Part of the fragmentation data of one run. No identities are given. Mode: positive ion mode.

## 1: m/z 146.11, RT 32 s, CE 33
71.94 : 45
75.01 : 26
112.05 : 13
129.03 : 100
146.06 : 5

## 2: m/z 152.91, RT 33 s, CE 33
123.98 : 9
125.10 : 5
133.85 : 100
134.85 : 84
152.92 : 12

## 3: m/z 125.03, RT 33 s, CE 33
84.80 : 39
92.78 : 6
106.79 : 100
124.98 : 18

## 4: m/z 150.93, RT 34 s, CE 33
132.84 : 100
150.81 : 8

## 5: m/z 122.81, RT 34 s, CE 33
104.85 : 100
123.07 : 5

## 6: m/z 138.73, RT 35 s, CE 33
68.83 : 4
92.78 : 100
94.06 : 5
95.04 : 5
110.05 : 6
111.01 : 8
119.89 : 14
120.90 : 34
126.78 : 6
129.51 : 20
130.12 : 5
139.00 : 44

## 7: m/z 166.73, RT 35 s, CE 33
134.88 : 13
148.76 : 100
166.75 : 6

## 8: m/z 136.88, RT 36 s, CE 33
88.91 : 14
89.82 : 12
92.91 : 21
94.99 : 10
103.94 : 15
106.97 : 4
107.99 : 6
109.07 : 16
117.79 : 84
118.89 : 36
121.91 : 4
129.95 : 5
137.03 : 100

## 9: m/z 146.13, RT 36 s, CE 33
71.94 : 41
74.92 : 24
111.98 : 14
128.97 : 100
146.10 : 5

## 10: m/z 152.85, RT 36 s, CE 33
133.84 : 100
134.96 : 44
152.88 : 7

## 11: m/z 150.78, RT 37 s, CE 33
123.06 : 5
131.87 : 6
132.88 : 100
150.91 : 7

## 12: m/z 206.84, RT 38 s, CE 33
122.89 : 100

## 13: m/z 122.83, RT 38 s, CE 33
103.95 : 1
104.95 : 1
122.77 : 100

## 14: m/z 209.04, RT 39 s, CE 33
122.70 : 48
123.75 : 7
124.80 : 83
190.84 : 55
191.85 : 100
193.00 : 7

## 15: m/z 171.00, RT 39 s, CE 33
109.07 : 9
124.09 : 40
124.86 : 75
125.96 : 6
153.83 : 100

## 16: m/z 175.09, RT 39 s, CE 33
59.88 : 41
69.81 : 5
111.99 : 4
115.93 : 50
130.11 : 36
157.09 : 85
158.17 : 100
159.17 : 5

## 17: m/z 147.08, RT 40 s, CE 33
129.94 : 100

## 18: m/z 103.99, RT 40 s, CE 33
103.95 : 100

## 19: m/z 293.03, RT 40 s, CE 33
130.04 : 8
146.95 : 100

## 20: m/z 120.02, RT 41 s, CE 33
73.88 : 94
101.93 : 100
119.97 : 63

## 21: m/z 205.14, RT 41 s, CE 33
169.33 : 9
170.11 : 37
186.19 : 13
187.04 : 100
187.91 : 5

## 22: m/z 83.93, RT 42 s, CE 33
83.09 : 3
83.94 : 100

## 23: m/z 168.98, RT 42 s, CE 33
55.91 : 6
73.83 : 38
77.18 : 6
77.80 : 100
121.94 : 11
123.00 : 12
134.09 : 8
141.09 : 9
149.93 : 11
150.93 : 23
151.99 : 96

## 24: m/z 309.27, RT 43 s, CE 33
273.04 : 21
291.22 : 100
292.31 : 7

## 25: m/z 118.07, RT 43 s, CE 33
86.91 : 7
99.97 : 80
101.04 : 9
118.03 : 100

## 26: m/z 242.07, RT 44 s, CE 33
79.92 : 100

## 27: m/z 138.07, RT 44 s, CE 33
90.90 : 2
109.08 : 1
118.94 : 7
119.97 : 1
138.02 : 100

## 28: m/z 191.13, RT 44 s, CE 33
61.80 : 21
173.03 : 100
174.05 : 33

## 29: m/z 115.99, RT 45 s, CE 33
69.81 : 35
115.83 : 100

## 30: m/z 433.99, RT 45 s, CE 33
254.99 : 55
416.11 : 7
416.81 : 100

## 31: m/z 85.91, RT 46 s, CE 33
85.09 : 1
85.91 : 100

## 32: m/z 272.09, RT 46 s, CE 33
254.93 : 100

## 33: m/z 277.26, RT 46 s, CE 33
105.99 : 4
130.00 : 8
147.05 : 26
161.97 : 4
163.11 : 13
194.14 : 38
195.09 : 5
219.32 : 25
220.21 : 100
221.33 : 14
234.16 : 9

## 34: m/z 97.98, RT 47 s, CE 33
97.88 : 100

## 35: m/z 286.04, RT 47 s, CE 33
123.95 : 100
251.15 : 4

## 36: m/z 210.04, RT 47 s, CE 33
193.12 : 100

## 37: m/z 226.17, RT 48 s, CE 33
102.85 : 20
123.98 : 100
124.92 : 6
192.90 : 7
206.93 : 6

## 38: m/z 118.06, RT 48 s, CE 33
99.95 : 18
100.94 : 100
117.94 : 60

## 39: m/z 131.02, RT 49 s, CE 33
113.99 : 100
130.99 : 29

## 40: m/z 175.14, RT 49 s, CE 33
111.80 : 100
128.22 : 15
129.02 : 77
157.02 : 30

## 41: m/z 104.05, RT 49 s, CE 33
85.91 : 3
86.90 : 9
103.99 : 100

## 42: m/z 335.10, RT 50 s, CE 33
122.98 : 100

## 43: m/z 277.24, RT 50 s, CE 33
105.92 : 7
132.03 : 4
162.11 : 10
163.07 : 27
188.01 : 4
194.10 : 44
219.14 : 41
220.11 : 100
221.08 : 13
234.19 : 11
246.17 : 4

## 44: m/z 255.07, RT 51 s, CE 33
122.95 : 100

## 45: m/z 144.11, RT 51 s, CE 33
83.93 : 100
124.89 : 6
144.06 : 40

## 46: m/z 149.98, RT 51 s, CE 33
121.00 : 1
122.04 : 1
123.14 : 1
131.13 : 2
131.95 : 4
133.08 : 2
150.02 : 100

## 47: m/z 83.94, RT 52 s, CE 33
83.87 : 100

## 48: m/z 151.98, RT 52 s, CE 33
123.09 : 30
124.06 : 5
132.94 : 9
135.00 : 100
152.15 : 7

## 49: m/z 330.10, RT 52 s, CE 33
241.08 : 4
259.09 : 40
276.96 : 8
295.00 : 100
313.09 : 6

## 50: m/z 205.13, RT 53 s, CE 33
169.17 : 4
169.97 : 16
186.05 : 14
187.12 : 100

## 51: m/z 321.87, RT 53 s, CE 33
278.07 : 100

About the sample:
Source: Nicotiana tabacum
Strain: White Burley
Material: leaf
Method: LC-MS positive ion mode, Thermo LTQ
Data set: M-CMV infected Nicotiana tabacum
